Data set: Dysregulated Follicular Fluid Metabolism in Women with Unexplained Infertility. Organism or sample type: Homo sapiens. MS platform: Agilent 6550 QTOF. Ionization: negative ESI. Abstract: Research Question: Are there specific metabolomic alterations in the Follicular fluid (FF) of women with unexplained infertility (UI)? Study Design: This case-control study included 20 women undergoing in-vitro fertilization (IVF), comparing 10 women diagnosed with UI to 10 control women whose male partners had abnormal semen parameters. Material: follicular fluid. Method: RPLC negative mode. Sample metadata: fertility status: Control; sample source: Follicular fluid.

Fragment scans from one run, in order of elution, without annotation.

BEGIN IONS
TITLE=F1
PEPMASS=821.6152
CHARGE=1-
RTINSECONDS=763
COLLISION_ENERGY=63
168.0381 100
279.2264 3
281.2368 3
283.2560 5
771.6251 2
END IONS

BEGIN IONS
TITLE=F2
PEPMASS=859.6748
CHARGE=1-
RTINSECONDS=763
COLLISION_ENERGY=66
152.9907 2
168.0382 100
169.0417 4
170.0406 3
241.0048 3
279.2260 3
283.2564 3
END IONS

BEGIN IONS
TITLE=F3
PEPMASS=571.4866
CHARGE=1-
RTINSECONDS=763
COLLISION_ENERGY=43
152.9950 58
170.9829 100
173.0732 56
178.0844 60
240.9831 77
255.9374 60
276.9639 81
287.0205 85
298.2667 67
298.9923 63
303.9819 80
304.9834 60
337.9879 67
352.9645 70
355.9752 57
378.9714 97
429.3619 60
429.9619 65
END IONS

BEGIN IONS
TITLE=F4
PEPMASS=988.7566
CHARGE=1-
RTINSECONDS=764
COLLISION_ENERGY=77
130.8644 11
136.9976 10
152.9718 12
152.9906 30
195.1316 8
267.2636 22
279.2013 21
279.2249 100
280.2282 18
281.2363 22
287.2566 13
296.9886 8
303.2243 70
304.2296 24
305.2397 33
331.2465 21
390.9712 8
403.2537 16
END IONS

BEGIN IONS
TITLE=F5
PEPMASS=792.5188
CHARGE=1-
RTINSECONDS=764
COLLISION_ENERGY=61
152.9910 2
168.0371 30
169.0419 3
224.0620 7
255.2259 61
256.2274 8
257.2318 2
279.2256 100
280.1863 2
280.2303 19
281.2396 30
282.2049 2
282.2435 5
END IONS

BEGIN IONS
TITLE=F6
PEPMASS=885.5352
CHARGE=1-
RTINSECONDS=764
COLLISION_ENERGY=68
102.9524 8
107.0774 5
152.9888 30
168.0376 36
222.9945 6
241.0058 67
259.0151 6
279.2240 6
283.2058 7
283.2563 100
284.2607 16
303.2231 26
304.2295 9
305.2410 18
314.9863 6
342.9743 7
412.9696 5
561.9556 8
END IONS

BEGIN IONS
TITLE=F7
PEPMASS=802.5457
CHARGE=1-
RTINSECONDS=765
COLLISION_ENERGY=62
168.0368 29
192.9797 3
207.1982 3
224.0479 3
224.0643 6
235.1760 3
248.9894 3
255.2262 60
256.2292 10
262.9827 4
279.2257 100
280.2292 26
281.2410 54
303.2231 3
305.2287 3
478.9623 4
480.3043 3
488.9608 4
END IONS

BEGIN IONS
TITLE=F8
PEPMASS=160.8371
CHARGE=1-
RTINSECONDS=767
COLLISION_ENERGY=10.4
123.0035 5
140.9995 15
160.8344 100
END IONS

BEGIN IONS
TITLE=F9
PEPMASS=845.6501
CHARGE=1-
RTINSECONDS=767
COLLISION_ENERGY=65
168.0382 100
169.0416 3
END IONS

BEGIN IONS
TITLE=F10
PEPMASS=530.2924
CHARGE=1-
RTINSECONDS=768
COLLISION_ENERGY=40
168.0369 4
224.0635 10
255.2264 100
256.2299 16
272.9926 2
302.9814 3
326.9795 2
END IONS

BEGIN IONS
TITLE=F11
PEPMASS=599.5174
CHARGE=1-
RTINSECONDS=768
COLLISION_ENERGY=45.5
104.9460 84
142.9834 84
221.1093 93
236.9838 58
242.9842 71
264.9854 70
275.0088 89
278.9793 84
303.0114 83
304.9967 63
314.9943 58
324.9733 64
329.8857 100
353.0165 72
396.9593 62
414.9677 76
444.9698 78
539.9055 59
END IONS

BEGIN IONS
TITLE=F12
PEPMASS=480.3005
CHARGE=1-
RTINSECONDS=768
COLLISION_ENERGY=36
110.9978 5
152.9896 4
224.0644 7
225.0662 3
242.0764 3
255.2260 100
256.2290 21
278.9661 3
279.0015 3
283.2550 5
320.9622 3
342.9666 3
354.9783 4
380.9663 3
382.9777 4
402.9574 3
420.9892 4
442.9828 3
END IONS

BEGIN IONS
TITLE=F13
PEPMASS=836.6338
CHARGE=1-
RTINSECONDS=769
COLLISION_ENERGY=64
168.0383 100
169.0412 7
170.0444 2
786.6459 3
END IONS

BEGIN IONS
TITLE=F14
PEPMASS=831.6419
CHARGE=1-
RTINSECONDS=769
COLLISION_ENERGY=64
168.0376 100
169.0427 2
241.0065 2
255.2263 3
279.2263 5
280.2292 3
281.2455 2
END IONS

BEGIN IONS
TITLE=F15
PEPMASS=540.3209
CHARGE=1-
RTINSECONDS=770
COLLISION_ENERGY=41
152.9860 4
168.0353 5
224.0593 8
226.9873 4
242.0749 3
254.9805 4
255.2258 100
256.2270 19
261.0101 3
316.9879 3
326.9487 4
343.9762 3
350.9789 3
359.9718 3
414.9116 3
414.9764 5
420.9565 3
500.9365 3
END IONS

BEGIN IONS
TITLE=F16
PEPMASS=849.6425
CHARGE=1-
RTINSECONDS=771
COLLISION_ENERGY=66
168.0382 100
169.0399 4
170.0400 2
END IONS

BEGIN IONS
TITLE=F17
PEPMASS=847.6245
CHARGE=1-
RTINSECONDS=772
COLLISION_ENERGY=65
168.0383 100
169.0414 3
799.6562 2
END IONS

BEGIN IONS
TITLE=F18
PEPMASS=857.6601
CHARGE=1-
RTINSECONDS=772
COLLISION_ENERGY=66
168.0380 100
169.0390 6
END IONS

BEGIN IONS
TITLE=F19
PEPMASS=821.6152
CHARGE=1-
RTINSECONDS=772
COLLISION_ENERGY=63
168.0378 100
169.0423 9
279.2270 14
280.2310 10
281.2405 3
283.2568 8
284.2583 2
771.6158 3
END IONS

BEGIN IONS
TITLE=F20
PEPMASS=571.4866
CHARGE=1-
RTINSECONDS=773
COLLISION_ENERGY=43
170.9818 64
197.9981 48
218.9258 63
224.0641 42
260.9935 42
304.9788 66
323.9769 44
340.9761 100
348.9716 41
351.9774 46
378.9640 56
388.9771 45
390.9612 41
428.9627 42
432.9645 50
434.1147 46
484.9612 51
532.9567 44
END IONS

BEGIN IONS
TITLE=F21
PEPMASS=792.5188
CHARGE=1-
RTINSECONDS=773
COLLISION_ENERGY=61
168.0388 27
224.0616 5
253.2105 2
255.2257 68
256.2284 8
279.2263 100
280.2029 5
280.2296 14
281.2407 31
282.2452 7
283.2553 2
END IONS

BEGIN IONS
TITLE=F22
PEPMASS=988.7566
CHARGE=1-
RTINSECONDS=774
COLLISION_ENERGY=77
130.9599 11
134.9775 10
152.9883 17
265.2429 14
267.2599 34
279.2241 100
280.2227 11
281.2393 35
303.2254 91
303.2680 10
304.2248 28
305.2062 12
305.2399 59
307.2555 10
331.2246 15
331.2583 15
403.2522 19
537.9759 11
END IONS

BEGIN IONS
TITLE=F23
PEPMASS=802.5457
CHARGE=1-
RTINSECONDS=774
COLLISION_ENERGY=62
132.9769 5
152.9907 5
163.0123 3
168.0376 27
224.0623 4
244.9996 4
255.2253 61
256.2300 7
266.9668 4
279.2259 100
280.2266 24
281.2413 42
282.2442 8
305.2462 4
322.9619 4
420.9727 4
460.9667 3
486.9684 3
END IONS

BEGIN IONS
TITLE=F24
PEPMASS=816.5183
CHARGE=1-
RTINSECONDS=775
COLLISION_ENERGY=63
168.0375 90
224.0632 17
255.2262 99
256.2124 8
256.2310 12
279.2252 100
280.2303 11
281.2383 17
282.2466 4
283.2296 4
283.2588 17
303.1836 5
303.2252 34
304.2278 8
305.2386 34
306.2462 5
307.2553 5
510.9702 4
END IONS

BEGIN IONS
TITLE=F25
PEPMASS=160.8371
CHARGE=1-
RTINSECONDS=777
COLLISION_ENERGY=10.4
120.9188 26
143.8603 100
END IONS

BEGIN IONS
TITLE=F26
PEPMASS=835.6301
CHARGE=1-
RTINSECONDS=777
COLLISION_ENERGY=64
168.0381 100
169.0418 5
170.0360 2
785.6429 2
END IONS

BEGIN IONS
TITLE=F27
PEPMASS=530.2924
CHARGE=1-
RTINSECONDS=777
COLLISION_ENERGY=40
152.9900 5
168.0346 2
224.0621 8
255.2263 100
256.2294 15
257.2341 2
END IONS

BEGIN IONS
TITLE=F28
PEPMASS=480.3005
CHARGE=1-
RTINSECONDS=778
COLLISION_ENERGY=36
152.9928 8
168.0384 9
196.0331 5
224.0580 7
255.2247 100
256.2285 17
272.9911 4
278.9786 5
283.2528 4
290.9799 5
293.1406 5
296.9750 3
313.0062 4
330.9764 4
334.9796 4
372.9968 4
380.9714 4
440.9250 4
END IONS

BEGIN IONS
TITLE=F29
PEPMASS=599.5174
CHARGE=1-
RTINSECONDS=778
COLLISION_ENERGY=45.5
112.9985 50
167.0289 43
168.0231 43
180.8245 45
180.9956 43
196.9991 49
204.9858 43
221.1135 53
326.9807 58
340.9785 100
342.9912 44
346.9834 51
353.9661 55
354.9555 44
368.9682 47
376.9798 60
396.9803 42
432.9892 45
END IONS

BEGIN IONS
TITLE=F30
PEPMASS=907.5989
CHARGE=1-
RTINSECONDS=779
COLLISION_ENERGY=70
104.9497 30
152.9923 20
168.0347 100
169.0402 19
176.9922 18
241.0050 17
282.2269 22
282.2465 19
283.2563 29
303.2281 31
341.9745 19
361.0025 22
412.9623 18
447.0041 16
457.9765 17
502.9723 22
520.9753 22
556.9747 20
END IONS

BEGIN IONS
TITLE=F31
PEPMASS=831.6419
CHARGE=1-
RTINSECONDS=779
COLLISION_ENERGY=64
168.0377 100
169.0381 3
255.2284 3
279.2234 6
280.2302 5
281.2390 3
283.2574 5
785.6432 2
END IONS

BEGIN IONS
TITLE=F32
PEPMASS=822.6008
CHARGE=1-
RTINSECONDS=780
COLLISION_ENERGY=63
168.0382 100
169.0403 8
170.0432 2
224.0593 4
255.2266 4
279.2277 17
280.2261 7
281.2053 2
281.2399 10
282.2442 3
283.2562 14
284.2612 7
303.2247 3
771.6276 2
END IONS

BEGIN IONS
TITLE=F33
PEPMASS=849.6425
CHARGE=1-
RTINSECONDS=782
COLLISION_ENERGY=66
168.0382 100
169.0408 4
END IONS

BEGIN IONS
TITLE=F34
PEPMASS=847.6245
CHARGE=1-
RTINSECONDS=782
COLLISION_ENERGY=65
168.0382 100
169.0413 4
END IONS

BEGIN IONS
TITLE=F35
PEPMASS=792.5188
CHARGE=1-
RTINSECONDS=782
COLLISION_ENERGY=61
152.9909 3
168.0376 23
224.0642 9
242.0746 2
255.2250 62
256.2298 13
279.2263 100
280.2299 20
281.2390 33
282.2465 7
438.9671 2
END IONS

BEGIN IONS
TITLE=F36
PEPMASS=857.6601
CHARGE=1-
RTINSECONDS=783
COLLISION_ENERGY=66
168.0379 100
169.0407 3
279.2257 2
END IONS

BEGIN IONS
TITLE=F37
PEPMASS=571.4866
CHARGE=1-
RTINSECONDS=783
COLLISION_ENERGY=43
132.9855 81
163.9837 85
242.9325 66
245.9823 86
248.9732 67
336.9782 62
340.9462 73
361.9889 64
374.9489 65
385.0276 68
394.9850 100
396.0091 62
410.9773 60
412.9616 59
415.9834 79
426.9698 78
476.9166 76
512.9747 79
END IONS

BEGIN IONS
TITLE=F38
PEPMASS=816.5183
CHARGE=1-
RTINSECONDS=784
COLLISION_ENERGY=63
152.9919 5
168.0381 78
169.0427 4
224.0633 13
236.9901 4
255.1836 5
255.2255 89
256.2298 17
259.2392 7
279.2265 100
280.2234 7
281.2428 23
283.2562 13
303.2249 43
304.2261 7
305.1985 7
305.2406 49
306.2419 5
END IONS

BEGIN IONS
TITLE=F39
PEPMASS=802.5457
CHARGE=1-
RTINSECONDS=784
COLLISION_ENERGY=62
152.9944 4
168.0356 21
224.0629 3
255.1910 7
255.2259 68
256.2307 10
279.2262 100
280.2311 27
281.2035 4
281.2405 47
282.2161 3
282.2418 5
303.2252 3
338.9299 3
354.9346 3
403.9790 3
466.3131 3
488.9682 3
END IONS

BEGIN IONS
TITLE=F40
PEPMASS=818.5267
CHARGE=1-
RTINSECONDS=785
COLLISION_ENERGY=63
168.0379 100
169.0394 5
224.0618 6
255.2251 13
256.2285 6
279.2252 77
280.2252 10
281.2413 11
282.2466 2
283.2552 27
284.2607 4
303.2267 4
304.2256 2
305.2413 15
306.2420 5
771.6237 3
END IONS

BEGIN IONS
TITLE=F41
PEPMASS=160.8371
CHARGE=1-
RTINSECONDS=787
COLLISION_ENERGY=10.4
114.9938 11
115.0129 8
118.0612 9
119.0048 9
123.9941 6
140.9912 9
142.9846 8
160.8377 100
END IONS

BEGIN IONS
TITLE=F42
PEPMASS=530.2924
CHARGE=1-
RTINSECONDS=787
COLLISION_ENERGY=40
152.9918 2
168.0388 5
224.0636 10
255.2260 100
256.2297 15
257.2317 3
364.9695 3
END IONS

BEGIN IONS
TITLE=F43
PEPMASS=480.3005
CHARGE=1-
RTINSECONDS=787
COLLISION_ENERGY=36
152.9892 5
168.0355 5
224.0654 5
237.0124 3
252.9668 4
255.2262 100
256.2283 21
273.9857 3
283.2589 10
302.9326 3
305.0285 4
312.9754 4
348.9759 4
392.9604 5
402.9701 3
420.9619 3
440.9679 7
442.9749 3
END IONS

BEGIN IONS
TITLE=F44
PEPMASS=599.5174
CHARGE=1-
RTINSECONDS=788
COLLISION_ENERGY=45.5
102.9559 100
125.9825 72
152.9906 80
162.0992 61
204.9871 69
324.9835 65
338.9816 62
342.9867 77
345.9719 72
360.9829 69
373.0023 62
376.9768 63
391.9878 73
394.9225 67
396.9683 58
398.9805 91
478.9624 71
490.9178 62
END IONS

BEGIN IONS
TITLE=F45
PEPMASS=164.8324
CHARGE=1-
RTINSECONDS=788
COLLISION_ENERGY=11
114.9938 19
115.9967 24
116.9907 48
119.0085 63
120.9346 52
122.9287 34
124.0019 35
131.8659 21
144.9882 27
148.9009 27
164.8321 100
END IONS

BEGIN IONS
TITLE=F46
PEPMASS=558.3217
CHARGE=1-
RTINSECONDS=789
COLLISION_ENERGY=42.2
152.9915 3
168.0369 5
224.0632 13
242.0484 3
242.9721 3
266.9875 3
274.9885 3
281.2273 3
281.2444 6
282.2449 3
283.2567 100
284.2598 31
340.9777 3
376.9774 5
389.9645 3
394.9833 3
418.9782 3
541.4545 2
END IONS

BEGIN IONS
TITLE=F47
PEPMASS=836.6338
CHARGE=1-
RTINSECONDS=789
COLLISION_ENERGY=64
132.9876 2
168.0380 100
169.0402 10
170.0357 3
242.9802 2
255.2236 5
269.2073 2
279.2194 2
END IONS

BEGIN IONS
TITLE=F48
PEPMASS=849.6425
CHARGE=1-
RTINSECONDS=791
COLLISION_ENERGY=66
168.0384 100
169.0399 5
255.2268 2
END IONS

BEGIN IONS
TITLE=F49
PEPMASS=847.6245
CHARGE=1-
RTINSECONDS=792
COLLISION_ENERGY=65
168.0383 100
169.0391 4
END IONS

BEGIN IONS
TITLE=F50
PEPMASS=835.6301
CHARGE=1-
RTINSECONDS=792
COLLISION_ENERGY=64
168.0382 100
169.0414 4
785.6410 3
END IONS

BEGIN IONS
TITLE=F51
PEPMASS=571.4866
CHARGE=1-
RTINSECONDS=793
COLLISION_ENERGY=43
261.0435 71
285.2621 73
295.2156 96
297.2695 100
300.9720 77
318.9878 81
373.9722 73
376.9870 76
390.9884 79
391.9801 75
394.9567 73
412.9777 87
421.2671 82
426.9416 69
426.9703 69
434.9801 87
493.9624 91
555.4178 85
END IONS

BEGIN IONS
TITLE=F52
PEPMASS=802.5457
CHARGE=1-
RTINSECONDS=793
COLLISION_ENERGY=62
102.9529 3
140.1532 4
162.9889 7
168.0186 6
168.0379 33
224.0645 3
255.2273 69
256.2266 8
261.2177 4
279.2254 100
280.2298 26
281.2019 5
281.2406 43
282.2424 8
283.2446 3
310.9575 3
326.9709 3
460.9879 3
END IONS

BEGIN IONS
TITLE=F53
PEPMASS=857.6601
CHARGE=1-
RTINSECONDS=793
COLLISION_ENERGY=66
168.0382 100
169.0384 2
283.2583 3
END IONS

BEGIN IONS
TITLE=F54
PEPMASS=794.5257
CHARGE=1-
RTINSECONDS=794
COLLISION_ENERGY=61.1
112.9821 3
152.9911 2
168.0382 53
169.0368 3
224.0196 3
224.0643 5
255.2260 100
256.2297 24
256.9797 2
257.2322 4
279.2257 60
280.2285 22
281.2407 83
282.2387 11
283.2532 12
435.0339 3
444.9968 3
536.9849 3
END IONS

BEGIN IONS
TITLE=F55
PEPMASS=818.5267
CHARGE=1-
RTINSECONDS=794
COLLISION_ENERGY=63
133.8892 3
168.0379 100
224.0623 5
255.2261 26
256.2086 3
256.2293 5
279.2260 85
280.2291 17
281.2414 17
282.2414 3
283.2561 30
284.2576 3
303.2263 3
304.2285 3
305.2420 23
306.2474 6
307.2552 4
771.6286 3
END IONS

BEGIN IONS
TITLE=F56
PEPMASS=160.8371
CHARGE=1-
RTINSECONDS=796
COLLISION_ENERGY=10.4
118.0231 55
125.8700 27
140.9912 15
141.9974 23
143.8545 18
160.8365 100
END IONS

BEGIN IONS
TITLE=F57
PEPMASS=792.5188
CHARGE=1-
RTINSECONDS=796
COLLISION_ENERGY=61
168.0355 18
224.0626 7
255.2259 60
256.2292 11
279.2252 100
280.2274 16
281.2422 30
282.2439 6
END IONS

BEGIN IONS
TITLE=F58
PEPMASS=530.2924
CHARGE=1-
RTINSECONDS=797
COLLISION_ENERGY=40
152.9895 4
168.0393 5
224.0626 9
255.2252 100
256.2293 26
342.9934 2
364.9726 2
376.9760 2
END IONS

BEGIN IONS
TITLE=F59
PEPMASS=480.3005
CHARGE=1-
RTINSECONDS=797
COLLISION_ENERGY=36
122.9923 3
152.9927 4
168.0367 9
224.0632 6
255.2247 100
256.2265 14
266.9806 4
278.9789 3
283.2575 6
290.9717 3
338.9780 5
360.9632 3
371.9785 3
372.9599 3
373.0020 3
380.9657 3
394.9842 3
400.9311 3
END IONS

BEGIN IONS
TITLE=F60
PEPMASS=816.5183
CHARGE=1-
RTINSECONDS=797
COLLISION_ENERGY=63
168.0123 8
168.0373 47
205.1600 4
224.0629 11
255.2257 100
256.2290 20
257.2261 4
279.2266 89
280.2267 12
281.2406 18
282.2415 6
283.2567 14
303.2257 37
304.2283 8
305.2398 44
306.2459 10
338.9299 3
523.9578 4
END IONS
